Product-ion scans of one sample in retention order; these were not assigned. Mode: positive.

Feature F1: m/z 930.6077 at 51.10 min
**high [30-100%]** 469.3820; 470.4206; 483.4158; 484.3831; 785.5220; 832.7042; 870.7413; 872.7503; 912.7892; 913.9456
**mid [5-30%]** 498.5093; 572.1074; 600.6131; 730.7527; 745.8919; 828.5546; 844.5766; 851.7825; 869.7689; 897.8557; 898.6098; 911.5619

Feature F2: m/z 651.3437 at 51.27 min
**high [30-100%]** 295.3273; 322.0703; 634.2658
**mid [5-30%]** 277.2716
**low [0-5%]** 371.1018; 632.6608

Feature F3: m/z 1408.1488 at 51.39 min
**high [30-100%]** 703.7328; 704.6564; 886.7567; 887.7102
**mid [5-30%]** 705.6155; 888.6594
**low [0-5%]** 685.6620; 686.6693; 717.6843; 718.6593

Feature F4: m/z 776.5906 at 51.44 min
**high [30-100%]** 591.6086
**mid [5-30%]** 183.9827; 635.5829; 717.4532; 718.6042
**low [0-5%]** 577.6179; 758.5986

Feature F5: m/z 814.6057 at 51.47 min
**high [30-100%]** 629.7023; 756.7099
**mid [5-30%]** 184.0404; 627.6696; 628.8160; 673.6072
**low [0-5%]** 755.7018

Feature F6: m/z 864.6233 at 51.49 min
**high [30-100%]** 679.6171; 806.6478
**mid [5-30%]** 183.9758; 236.0819; 805.5803; 846.6964
**low [0-5%]** 582.7841; 649.9095; 726.5998; 749.6453; 766.6481; 830.6043; 847.6074

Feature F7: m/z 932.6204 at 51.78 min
**high [30-100%]** 287.0829; 914.8152
**mid [5-30%]** 520.6944; 524.5400; 583.9565; 625.7139; 649.3786; 655.9108; 657.8615; 702.1605; 703.6646; 730.5382; 746.5850; 752.6415; 769.3483; 776.7271; 875.0312; 876.9660; 886.9052; 888.4648; 904.0551; 915.6206

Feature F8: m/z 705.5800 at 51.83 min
**high [30-100%]** 184.0671
**mid [5-30%]** 185.0463; 186.0190; 687.7354
**low [0-5%]** 686.7164

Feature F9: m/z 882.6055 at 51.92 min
**high [30-100%]** 184.0549; 795.7647; 865.0281
**mid [5-30%]** 199.1168; 419.3994; 550.4782; 570.5637; 624.8133; 696.7808; 738.7040; 744.8723; 751.5330; 778.5720; 791.7064; 796.8857; 807.6323; 822.9621; 824.5743; 839.7009; 848.5056; 865.9342; 868.7900

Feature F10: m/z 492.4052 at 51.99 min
**high [30-100%]** 264.2508; 474.5176
**mid [5-30%]** 236.2081; 264.8703; 282.2798; 447.3741; 462.5028
**low [0-5%]** 228.1865; 254.2523

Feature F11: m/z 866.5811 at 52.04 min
**high [30-100%]** 541.6400; 542.6481; 606.7733; 680.8307; 681.7936; 807.9515; 808.7661; 848.7781
**mid [5-30%]** 490.5802; 524.6360; 540.7178; 679.5520; 683.7242; 703.6597; 704.6754; 725.6464; 771.5103; 793.3871; 806.7088; 821.7769; 831.8016; 832.7634

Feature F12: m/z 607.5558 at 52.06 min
**high [30-100%]** 265.2156; 266.2971; 267.2471; 268.2517
**mid [5-30%]** 135.0483; 135.9960; 137.0952; 149.0727; 151.1288; 165.1833; 247.2567; 248.2518; 249.2835; 250.2553; 269.2520; 321.3268; 322.3451; 532.6624; 533.6306; 550.5151; 551.4506; 589.5018

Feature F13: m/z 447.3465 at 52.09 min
**high [30-100%]** 141.0779; 289.1557; 307.1998
**mid [5-30%]** 85.0687; 99.0763; 148.9810
**low [0-5%]** 431.1768

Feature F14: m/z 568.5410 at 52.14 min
**high [30-100%]** 510.4748; 550.5035; 551.5742
**mid [5-30%]** 163.0722; 199.2133; 314.3122; 330.1826; 356.3340; 394.8370; 429.2521; 468.3413; 492.5276; 505.5154; 508.4993; 509.2649; 511.2895; 523.6916; 532.6167; 533.5505; 552.4598
**low [0-5%]** 177.0325; 536.5961

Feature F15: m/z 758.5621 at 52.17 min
**high [30-100%]** 184.0023; 682.6597; 700.6931
**mid [5-30%]** 184.9968; 185.9690; 520.5701
**low [0-5%]** 538.5083; 604.7233; 699.9606

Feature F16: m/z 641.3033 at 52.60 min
**high [30-100%]** 267.2548; 624.2666
**mid [5-30%]** 340.0281
**low [0-5%]** 249.2658; 622.1022

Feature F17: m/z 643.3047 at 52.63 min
**high [30-100%]** 267.2613; 626.3607
**mid [5-30%]** 268.2578; 269.2235; 340.0402; 341.2692; 342.1272; 359.3806; 625.5300
**low [0-5%]** 191.1660; 249.2893; 251.3143; 623.7098

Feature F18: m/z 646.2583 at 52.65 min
**high [30-100%]** 343.3690; 360.3859; 361.4390; 364.4201; 627.8984; 628.8129; 629.6576
**mid [5-30%]** 243.1700; 303.3159; 307.3208; 322.3528; 336.3990; 342.1613; 353.3092; 362.3199; 473.4706; 529.6911; 571.7352; 587.9444; 588.8522; 610.8568; 637.7049

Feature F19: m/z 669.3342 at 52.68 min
**high [30-100%]** 146.9819; 523.4728
**mid [5-30%]** 123.0325; 131.9798; 269.2640; 311.2904; 451.9857; 460.5489; 496.1547; 545.4535; 656.7500
**low [0-5%]** 235.7613

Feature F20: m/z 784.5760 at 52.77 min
**high [30-100%]** 183.9764
**mid [5-30%]** 184.9887; 186.0029; 643.6094
**low [0-5%]** 207.9691; 261.9930; 577.5815; 599.6658; 697.6368; 724.6144; 725.6321

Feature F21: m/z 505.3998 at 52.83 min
**high [30-100%]** 447.4761; 487.5144
**mid [5-30%]** 123.0647; 256.1174; 263.2809; 283.1294; 305.3596; 351.2864; 421.4880; 439.4987; 445.5182; 449.4467; 460.4339; 461.5152; 476.5272; 488.4765; 495.9254; 496.8638
**low [0-5%]** 264.3311; 446.5351; 464.9231; 477.3031

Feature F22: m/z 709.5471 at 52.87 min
**high [30-100%]** 184.0735; 185.0771; 186.0778
**low [0-5%]** 124.9998; 187.0813

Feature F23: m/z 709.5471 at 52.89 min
**high [30-100%]** 183.9812; 184.9896
**mid [5-30%]** 185.9963
**low [0-5%]** 187.0410

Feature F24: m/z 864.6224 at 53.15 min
**high [30-100%]** 679.6623; 733.7056
**mid [5-30%]** 732.6780; 806.6788
**low [0-5%]** 183.9886; 657.8537; 681.5187; 777.7630; 805.5470; 846.6779; 847.6604

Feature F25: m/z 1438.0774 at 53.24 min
**high [30-100%]** 706.7010; 732.6732; 915.7112
**mid [5-30%]** 705.8036; 720.6895; 733.6626; 746.7031; 916.7673
**low [0-5%]** 707.6222; 889.7279; 1379.2128

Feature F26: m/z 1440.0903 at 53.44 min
**high [30-100%]** 706.6454; 707.6154; 732.6446; 733.6154
**mid [5-30%]** 705.9104; 708.6196; 720.6530; 721.6337; 734.6205; 746.6397; 747.6357; 890.6864; 915.7748; 916.7148; 917.6890; 1380.0995
**low [0-5%]** 722.6027; 748.6224; 889.7260; 1381.0947

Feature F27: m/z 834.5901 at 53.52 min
**high [30-100%]** 184.0427; 747.6526
**mid [5-30%]** 185.0397; 185.9955
**low [0-5%]** 649.6721; 775.8122

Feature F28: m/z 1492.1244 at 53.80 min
**high [30-100%]** 732.6756; 733.6978; 734.6970; 758.7406; 759.7195; 760.6879
**mid [5-30%]** 746.7411; 747.7356; 748.7285; 772.6819; 773.7322; 774.7639; 916.7418; 942.7682; 1433.2212
**low [0-5%]** 915.7819; 917.7260; 941.8374; 943.7183; 1432.3356

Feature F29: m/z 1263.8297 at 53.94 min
**high [30-100%]** 630.7761; 971.8409; 972.9459; 1137.5569; 1245.9940
**mid [5-30%]** 572.5210; 633.0051; 658.8786; 706.6176; 732.6719; 795.6475; 804.5587; 811.0602; 954.8842; 957.0136; 964.6566; 999.0579; 1112.4939; 1148.0377; 1169.5950; 1203.9674; 1220.9729

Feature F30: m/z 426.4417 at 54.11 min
**high [30-100%]** 408.4243; 409.4498
**mid [5-30%]** 156.1221; 227.1901; 273.3269; 309.8470; 312.3086; 345.2832; 348.2456; 351.3365; 364.3613; 366.3432; 381.4013; 384.3099; 390.4648; 396.3038; 410.6912; 417.9841
**low [0-5%]** 189.0213; 261.2255; 314.3474; 352.6864

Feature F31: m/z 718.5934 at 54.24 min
**high [30-100%]** 184.0035; 577.6213
**mid [5-30%]** 185.0192; 575.6219; 576.6285; 700.6772
**low [0-5%]** 699.6602

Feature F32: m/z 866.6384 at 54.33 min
**high [30-100%]** 681.6760; 808.6997
**mid [5-30%]** 184.0513; 683.5880; 725.6630; 735.7733; 806.4466; 807.4866
**low [0-5%]** 679.7319; 734.6637; 848.7859; 849.9872

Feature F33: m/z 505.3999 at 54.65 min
**high [30-100%]** 95.0851; 111.1162; 123.1170; 128.0181; 250.1574; 251.7925; 254.2773; 327.3419; 446.2797; 465.7791; 495.2423

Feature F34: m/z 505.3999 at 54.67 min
**high [30-100%]** 487.5299
**mid [5-30%]** 439.5253; 445.5088; 446.3069; 449.6761; 461.4952; 477.5688; 488.5414; 496.9014; 497.5249
**low [0-5%]** 165.0984; 193.1973; 207.2236; 265.3252; 355.2828; 391.2945; 442.1863; 469.5350; 473.3622; 478.4237; 486.5432; 489.2510

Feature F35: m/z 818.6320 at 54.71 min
**high [30-100%]** 184.0198; 633.6605; 677.6560; 759.6125
**mid [5-30%]** 605.8267; 631.6858; 632.6622; 635.5600; 638.6644; 676.7176; 720.5720; 758.6719; 760.6417; 800.9344
**low [0-5%]** 264.2674; 656.7521; 675.6865; 741.8103; 780.3750; 801.6086; 808.6477; 818.6309

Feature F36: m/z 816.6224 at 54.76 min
**high [30-100%]** 631.6713; 675.6130
**mid [5-30%]** 184.0047; 758.6649
**low [0-5%]** 630.7589; 718.6647; 757.5880; 773.6383; 798.8260

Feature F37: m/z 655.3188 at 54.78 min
**high [30-100%]** 281.2699; 340.0300; 638.1628
**mid [5-30%]** 636.7083
**low [0-5%]** 181.1225; 203.1893; 255.1114; 263.2527; 341.4035; 369.4517; 599.5428; 638.9242

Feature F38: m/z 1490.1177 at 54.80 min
**high [30-100%]** 732.6834; 758.6737
**mid [5-30%]** 746.7591; 772.6887; 1431.2067
**low [0-5%]** 915.7385; 941.8149

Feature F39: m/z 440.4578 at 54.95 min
**high [30-100%]** 384.3939
**mid [5-30%]** 279.3353; 296.3424; 298.2737; 365.4492; 380.2734; 381.3034; 382.2852; 383.2108; 385.3249; 394.4822; 395.4603; 398.4138; 404.8246; 410.7153
**low [0-5%]** 114.0872; 164.9055; 213.1690; 244.2521; 283.3423; 406.3691; 428.6882

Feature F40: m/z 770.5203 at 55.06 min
**high [30-100%]** 727.5986
**mid [5-30%]** 184.0327; 629.6515; 647.6443
**low [0-5%]** 386.3037; 505.3615; 710.6515; 711.5941

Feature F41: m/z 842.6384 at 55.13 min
**high [30-100%]** 657.6614; 701.6906
**mid [5-30%]** 783.6888; 784.7811
**low [0-5%]** 184.0646; 655.8483; 782.7383; 824.8375

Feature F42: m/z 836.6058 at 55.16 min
**high [30-100%]** 184.0281
**mid [5-30%]** 185.0118; 186.0021; 651.6710; 754.7355
**low [0-5%]** 262.0632; 749.6262; 777.8797

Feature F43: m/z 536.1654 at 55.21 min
**high [30-100%]** 149.0450; 281.0514; 299.0621; 415.0373
**mid [5-30%]** 147.0659; 167.0556; 221.0847; 223.0639; 239.0953; 326.9662; 341.0181; 344.9769; 359.0290
**low [0-5%]** 225.0434; 355.0706; 503.1080

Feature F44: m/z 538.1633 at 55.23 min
**high [30-100%]** 149.0450; 281.0513; 282.0518; 283.0486; 299.0620; 300.0624; 301.0593; 417.0353
**mid [5-30%]** 147.0657; 150.0440; 151.0416; 167.0555; 221.0847; 223.0659; 328.9634; 343.0157; 344.9765; 345.9770; 346.9742; 361.0262; 415.0359; 416.0374

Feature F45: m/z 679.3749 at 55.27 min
**high [30-100%]** 321.9998; 323.3009; 662.2721
**mid [5-30%]** 305.2813; 661.0185
**low [0-5%]** 184.0102; 371.0932; 659.8550; 662.9311

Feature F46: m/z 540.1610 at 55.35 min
**high [30-100%]** 149.0449; 151.0416; 281.0509; 283.0484; 284.0490; 285.0459; 301.0591; 302.0594; 303.0571; 419.0328
**mid [5-30%]** 150.0439; 167.0556; 223.0788; 282.0513; 299.0620; 300.0620; 346.9738; 348.9722; 361.0244; 363.0233; 417.0356; 418.0346

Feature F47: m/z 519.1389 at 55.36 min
**high [30-100%]** 149.0449; 281.0511; 299.0617; 344.9765
**mid [5-30%]** 147.0660; 167.0552; 221.0841; 223.0638; 225.0433; 326.9660; 341.0175; 359.0287; 415.0369
**low [0-5%]** 147.8742; 153.1533; 166.9737; 200.9197; 239.0959; 265.0159; 274.1057; 324.9861; 344.8831

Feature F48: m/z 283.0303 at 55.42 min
**high [30-100%]** 237.1742; 265.2888
**mid [5-30%]** 80.9987; 133.0576; 135.0333; 154.1160; 181.1635; 241.0403; 247.3100; 264.3046; 269.0490
**low [0-5%]** 83.0716; 85.0476; 111.1125; 114.0659; 163.0796; 177.1085; 256.2562; 266.2126

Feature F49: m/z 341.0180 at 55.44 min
**high [30-100%]** 325.0651; 326.0839
**mid [5-30%]** 83.1134; 84.9665; 97.0695; 175.1825; 183.1939; 267.3217; 281.2267; 299.3492; 322.4020; 323.3779; 327.2157
**low [0-5%]** 73.0970; 89.0864; 136.1713; 151.1850; 163.2072; 173.1284; 195.1536; 246.2570; 253.1866

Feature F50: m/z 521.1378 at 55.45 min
**high [30-100%]** 264.2686
**mid [5-30%]** 252.2687; 265.2719; 282.2795; 502.4993
**low [0-5%]** 95.0854; 253.2726; 256.2640; 280.2650; 283.0498; 283.2824; 503.5016

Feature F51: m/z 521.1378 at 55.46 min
**high [30-100%]** 264.2624; 502.6043; 503.6001; 505.1402
**mid [5-30%]** 265.2541; 281.0309; 282.1543; 283.0717; 299.0563; 301.0804; 491.6549
**low [0-5%]** 252.2534; 256.2361; 300.1737; 417.2115; 501.9731

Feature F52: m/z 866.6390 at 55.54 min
**high [30-100%]** 184.0735
**mid [5-30%]** 341.3055; 681.5812; 683.4010
**low [0-5%]** 102.8568; 109.1017; 124.9988; 133.1711; 191.2055; 361.3244; 394.3757; 395.3551; 498.0172; 598.4874; 601.6102; 658.1434; 757.3181

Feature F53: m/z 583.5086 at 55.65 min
**high [30-100%]** 279.2837; 527.4493; 565.5769
**mid [5-30%]** 201.1119; 203.1524; 267.2160; 269.2368; 271.3409; 277.3077; 285.2567; 287.2502; 491.6014; 509.6500; 547.6708
**low [0-5%]** 135.0693; 189.2038; 259.3026; 261.3026; 297.3592; 305.3757; 471.5428; 566.5542

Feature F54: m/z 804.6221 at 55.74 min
**high [30-100%]** 184.0735; 621.4852
**mid [5-30%]** 146.9819; 599.5045; 619.5657; 745.4775
**low [0-5%]** 124.9998; 313.2740; 605.5488; 663.5279

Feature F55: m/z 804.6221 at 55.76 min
**high [30-100%]** 605.6379; 619.6583; 745.5887; 746.6683
**mid [5-30%]** 183.9704; 621.6058; 663.6660
**low [0-5%]** 622.7164; 744.6161; 786.6580

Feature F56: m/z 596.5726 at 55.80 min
**high [30-100%]** 520.4686; 538.5539
**mid [5-30%]** 539.8718; 561.6475; 566.8673; 578.5938; 579.6254
**low [0-5%]** 299.1808; 301.2064; 521.1536; 541.2833; 564.9334; 577.8655

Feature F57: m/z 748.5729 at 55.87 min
**high [30-100%]** 184.0263
**mid [5-30%]** 185.0439; 186.0582; 364.3031; 385.3464; 624.6556; 704.6364; 705.6146
**low [0-5%]** 606.6293; 623.6436; 730.6892

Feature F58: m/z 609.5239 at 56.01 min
**high [30-100%]** 279.3094; 305.3571; 591.6281
**mid [5-30%]** 135.1454; 161.0670; 175.1139; 185.1218; 187.1560; 201.2204; 203.2368; 267.2983; 269.3324; 277.3062; 285.2442; 287.2919; 311.2770; 355.1083; 517.6111; 535.6405; 553.5839; 573.6237; 592.5501

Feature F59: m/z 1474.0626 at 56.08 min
**high [30-100%]** 690.7370; 716.7279; 717.6671; 758.8055; 759.7482; 772.7478; 785.8307; 955.8785; 1416.2026
**mid [5-30%]** 524.4410; 691.7443; 715.7153; 731.8374; 733.7352; 742.7310; 743.6559; 783.6859; 784.6985; 798.7450; 899.8330; 942.7620; 966.7560

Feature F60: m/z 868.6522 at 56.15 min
**high [30-100%]** 683.7874; 810.8464
**mid [5-30%]** 184.1476; 727.8378; 808.6771; 809.6951; 850.9092
**low [0-5%]** 478.4699; 586.4948; 612.5612; 682.7584

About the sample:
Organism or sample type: Homo sapiens
Acquired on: LTQ Orbitrap Velos
Preparation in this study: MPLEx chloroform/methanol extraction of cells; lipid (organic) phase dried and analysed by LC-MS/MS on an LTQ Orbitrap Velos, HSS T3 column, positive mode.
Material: primary lung fibroblasts
Time: 36 h
Method: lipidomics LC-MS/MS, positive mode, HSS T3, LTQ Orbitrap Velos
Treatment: icMERS-CoV infection
Dataset: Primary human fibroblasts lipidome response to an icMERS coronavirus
